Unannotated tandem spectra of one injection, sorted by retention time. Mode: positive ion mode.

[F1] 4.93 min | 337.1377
10-30% at m/z 123.079, 125.128, 160.991, 173.108, 189.111, 209.152, 216.947, 238.144, 261.169, 276.159, 288.108, 293.135, 303.222, 307.183, 320.236.
above 30% of base peak at m/z 151.075, 172.100, 211.094, 303.158, 321.168, 335.186, 335.223.

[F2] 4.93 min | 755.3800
above 30% of base peak at m/z 91.051, 99.046, 105.074, 117.067, 133.068, 145.098, 163.117, 166.079, 193.094, 283.165, 296.851, 299.099, 310.225, 379.185, 396.183, 410.760, 484.470, 488.122, 695.286, 736.502, 753.299, 753.494.

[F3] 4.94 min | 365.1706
10-30% at m/z 108.079, 134.060, 135.082, 140.070, 170.077, 178.131, 184.068, 190.116, 209.158, 210.106, 235.055, 243.098, 247.150, 279.164, 285.193, 305.172, 305.216, 309.189, 327.126, 349.255, 363.212.
above 30% of base peak at m/z 348.252.

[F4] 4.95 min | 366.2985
10-30% at m/z 107.084, 115.057, 123.046, 127.077, 132.092, 143.091, 144.097, 151.085, 165.089, 199.063, 210.105, 211.133, 223.111, 239.157, 243.101, 244.110, 284.187, 306.247, 315.723, 347.191.
above 30% of base peak at m/z 348.253, 349.252.

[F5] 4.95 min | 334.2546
below 10% at m/z 125.096, 150.084, 157.047, 172.106, 189.112, 191.135, 193.121, 217.119, 268.058, 310.141, 332.231.
10-30% at m/z 105.031, 105.076, 149.087, 153.093, 154.098, 246.135, 260.161, 266.141, 311.996.
above 30% of base peak at m/z 149.059, 150.062.

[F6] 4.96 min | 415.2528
below 10% at m/z 107.085, 118.064, 133.104, 172.991, 197.118, 207.113, 239.080, 253.119, 261.108, 296.155, 323.176, 363.181, 369.201, 377.258, 379.244, 395.244, 412.264.
10-30% at m/z 120.091, 127.070, 135.079, 397.219.
above 30% of base peak at m/z 119.086.

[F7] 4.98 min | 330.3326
below 10% at m/z 93.059, 106.036, 107.047, 113.096, 119.084, 211.203, 220.142, 265.267, 267.160, 275.193, 277.218, 293.214, 293.244, 311.219.
10-30% at m/z 95.085, 105.034, 150.064, 155.107, 264.266, 295.279.
above 30% of base peak at m/z 149.060, 294.277.

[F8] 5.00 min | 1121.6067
above 30% of base peak at m/z 155.072, 173.088, 190.094, 198.127, 217.107, 287.191, 346.234, 348.999, 382.188, 416.145, 531.049, 531.773, 594.315, 601.254, 671.297, 689.282, 817.334, 905.392, 1116.539, 1117.568, 1118.550, 1119.494.

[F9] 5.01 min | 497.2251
10-30% at m/z 105.071, 121.103, 129.073, 155.077, 156.059, 165.168, 193.130, 215.141, 221.152, 224.134, 294.174, 331.119, 339.701, 349.200, 403.478, 404.993, 477.299.
above 30% of base peak at m/z 155.107, 261.110, 447.345, 465.321, 495.238.

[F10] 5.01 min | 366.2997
10-30% at m/z 123.081, 141.093, 149.138, 151.146, 155.040, 175.105, 210.091, 210.112, 221.155, 224.086, 225.126, 237.199, 243.098, 251.123, 266.134, 281.201, 285.186, 319.141, 331.260, 347.222, 349.251.
above 30% of base peak at m/z 348.253.

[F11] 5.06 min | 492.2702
below 10% at m/z 118.097, 129.070, 157.020, 327.025, 441.297.
10-30% at m/z 105.034, 150.061, 157.107, 163.080, 182.155, 193.085, 194.085, 205.061, 211.095, 265.114, 342.105, 352.698, 421.243, 455.276.
above 30% of base peak at m/z 117.091, 149.061, 341.100.

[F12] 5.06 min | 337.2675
above 30% of base peak at m/z 98.035, 111.097, 119.021, 153.090, 155.107, 167.118, 185.129, 193.122, 199.147, 208.150, 210.160, 219.135, 249.133, 262.224, 273.180, 274.088, 303.201, 317.217, 321.169, 327.129, 335.183, 335.219.

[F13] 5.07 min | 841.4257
above 30% of base peak at m/z 95.047, 95.083, 98.981, 105.073, 117.077, 121.062, 143.085, 154.079, 181.000, 195.114, 197.099, 215.060, 221.129, 286.282, 389.221, 421.186, 460.242, 510.653, 541.236, 599.873, 700.313, 838.381.

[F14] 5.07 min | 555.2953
above 30% of base peak at m/z 131.086, 133.102, 145.101, 245.182, 261.109, 266.070, 267.199, 291.196, 293.214, 295.217, 309.208, 318.126, 395.202, 405.166, 435.203, 505.344, 521.351, 523.354, 537.303, 539.358, 541.368, 553.274.

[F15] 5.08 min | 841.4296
above 30% of base peak at m/z 157.104, 167.081, 168.099, 175.113, 196.109, 221.133, 263.043, 269.120, 279.178, 281.141, 290.215, 361.176, 435.755, 459.223, 481.228, 490.264, 500.229, 601.258, 700.331, 721.302, 781.339, 839.456.

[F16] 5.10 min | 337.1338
10-30% at m/z 107.086, 109.063, 125.107, 145.065, 151.089, 151.151, 252.885, 255.201, 256.180, 257.975, 265.130, 275.200, 291.201, 301.217, 303.194, 306.162, 308.144, 315.207, 321.197, 327.723, 335.147.
above 30% of base peak at m/z 335.215.

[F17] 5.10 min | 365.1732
above 30% of base peak at m/z 137.135, 149.133, 161.127, 165.086, 167.064, 178.101, 188.109, 210.128, 225.097, 243.097, 244.109, 258.138, 263.110, 269.130, 299.171, 303.108, 309.189, 317.134, 349.185, 359.202, 363.177, 363.211.

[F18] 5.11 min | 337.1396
10-30% at m/z 114.031, 116.057, 132.058, 149.058, 159.115, 169.106, 190.133, 202.082, 219.211, 235.164, 239.163, 270.172, 273.147, 298.233, 303.198, 314.082, 318.126, 318.257, 320.218.
above 30% of base peak at m/z 317.176, 335.185, 335.217.

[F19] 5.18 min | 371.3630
below 10% at m/z 270.266.
10-30% at m/z 269.268.
above 30% of base peak at m/z 268.263.

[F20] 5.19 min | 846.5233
below 10% at m/z 107.088, 129.055, 281.137, 295.121, 417.217, 438.194, 807.994.
10-30% at m/z 120.087, 135.080, 416.213, 432.235, 433.246.
above 30% of base peak at m/z 119.085, 415.211, 437.194.

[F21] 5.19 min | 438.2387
10-30% at m/z 195.064, 229.070, 245.194, 327.234, 371.202.
above 30% of base peak at m/z 134.844, 135.043, 149.133, 190.050, 222.159, 223.103, 238.199, 249.070, 321.094, 334.667, 346.156, 370.038, 398.200, 413.182, 435.224, 435.273, 436.216.

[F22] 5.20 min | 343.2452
below 10% at m/z 135.077, 135.116, 165.129, 190.117, 228.130, 277.174, 278.184, 291.199, 326.201.
10-30% at m/z 105.032, 109.102, 125.096, 137.095, 155.108, 164.077, 171.101, 189.113, 209.119, 227.128, 297.212, 325.200.
above 30% of base peak at m/z 163.076.

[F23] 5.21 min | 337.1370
10-30% at m/z 97.028, 119.086, 125.041, 131.143, 151.072, 151.102, 175.052, 177.129, 179.102, 185.016, 199.077, 207.147, 239.960, 247.169, 247.200, 268.140, 277.169, 283.031, 299.092, 319.180, 319.226.
above 30% of base peak at m/z 335.218.

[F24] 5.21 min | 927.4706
10-30% at m/z 95.050, 107.047, 130.073, 133.100, 155.005, 265.151, 437.185, 438.192, 507.243, 565.959, 567.257, 627.289, 678.971, 687.300, 688.217, 688.304, 743.436, 787.379, 924.027, 925.524.
above 30% of base peak at m/z 511.339, 923.004.

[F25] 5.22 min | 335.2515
10-30% at m/z 106.038, 109.061, 131.089, 150.064, 183.098, 209.111, 217.117, 220.101, 221.120, 233.111, 245.057, 257.088, 273.223, 275.199, 325.190.
above 30% of base peak at m/z 110.072, 149.062, 198.141, 272.186, 276.196, 319.188, 333.202.

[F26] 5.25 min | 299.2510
below 10% at m/z 121.099, 123.116, 135.114, 148.125, 151.110, 154.086, 155.102, 159.122, 164.079, 185.113, 237.197, 257.248, 264.210, 279.193, 280.232, 283.217.
10-30% at m/z 279.227, 282.215.
above 30% of base peak at m/z 105.033, 163.075, 263.200, 281.212.

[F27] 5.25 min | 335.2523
above 30% of base peak at m/z 94.032, 97.024, 105.034, 106.032, 111.019, 123.121, 138.101, 149.058, 150.061, 163.117, 177.087, 189.130, 245.151, 264.101, 269.108, 293.169, 304.158, 318.133, 318.197, 319.187, 319.223, 333.203.

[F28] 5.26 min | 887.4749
above 30% of base peak at m/z 119.088, 155.072, 156.072, 174.085, 209.135, 229.118, 250.053, 274.998, 280.145, 281.165, 283.153, 293.217, 523.812, 545.311, 547.766, 555.354, 645.311, 866.402, 867.407, 883.429, 884.426, 885.455.

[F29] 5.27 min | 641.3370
above 30% of base peak at m/z 95.081, 105.070, 117.070, 119.085, 129.079, 141.093, 158.961, 168.107, 173.135, 183.138, 191.107, 208.133, 214.026, 223.126, 233.138, 265.075, 282.277, 291.202, 327.246, 444.276, 545.794, 639.351.

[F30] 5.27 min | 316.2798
below 10% at m/z 95.085, 99.084, 123.083, 123.114, 137.102, 138.138, 141.089, 149.090, 151.068, 171.103, 178.099, 190.056, 205.044, 205.149, 237.151, 268.120.
10-30% at m/z 150.061, 163.072, 281.209, 296.235.
above 30% of base peak at m/z 105.034, 149.060.

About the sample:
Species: Homo sapiens
MS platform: maXis
Preparation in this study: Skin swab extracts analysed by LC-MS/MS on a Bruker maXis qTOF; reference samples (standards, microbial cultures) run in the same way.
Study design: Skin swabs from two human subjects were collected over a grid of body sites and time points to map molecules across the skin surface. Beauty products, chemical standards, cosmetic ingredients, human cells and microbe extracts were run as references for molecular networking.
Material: skin swab
Title: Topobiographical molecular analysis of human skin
